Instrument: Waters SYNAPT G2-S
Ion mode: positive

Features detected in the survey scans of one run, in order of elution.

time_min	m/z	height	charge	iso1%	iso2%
4.87	688.2724	5.6e3	-	-	-
4.87	510.6078	4.4e3	-	-	-
4.87	686.7613	3.0e3	2	133	-
4.87	511.2771	3.0e3	-	-	-
4.87	497.1141	2.0e3	-	-	-
4.87	647.2605	1.9e3	-	-	-
4.87	519.2648	1.4e3	-	-	-
4.87	600.2937	1.3e3	-	-	-
4.87	192.9484	7.1e2	-	-	-
4.93	229.1545	4.3e3	-	-	-
4.93	521.2620	3.9e3	-	-	-
4.93	579.6176	2.6e3	-	-	-
4.93	114.0917	1.3e3	-	-	-
4.93	490.7458	1.3e3	-	-	-
4.93	529.2601	1.2e3	-	-	-
4.93	580.2813	1.2e3	-	-	-
4.93	612.3053	9.7e2	-	-	-
4.93	288.9209	8.7e2	-	-	-
4.93	147.0768	8.6e2	-	-	-
4.93	496.2587	8.5e2	-	-	-
4.99	279.0925	7.8e3	-	-	-
4.99	116.0708	4.0e3	-	-	-
4.99	698.7613	3.0e3	-	-	-
4.99	601.3034	2.3e3	-	-	-
4.99	514.2901	2.1e3	-	-	-
4.99	659.3236	2.0e3	-	-	-
4.99	634.3205	1.6e3	-	-	-
4.99	491.2478	1.5e3	-	-	-
4.99	555.2562	1.4e3	-	-	-
4.99	405.2259	1.3e3	-	-	-
4.99	657.3081	1.2e3	-	-	-
4.99	466.2240	7.7e2	-	-	-
5.08	573.2819	1.9e3	-	-	-
5.08	519.1124	1.7e3	-	-	-
5.08	620.3171	6.8e2	-	-	-
5.14	421.2171	3.9e3	-	-	-
5.14	741.3456	2.4e3	-	-	-
5.14	507.2665	2.3e3	1	35	-
5.14	668.3093	1.7e3	-	-	-
5.14	694.2686	1.4e3	-	-	-
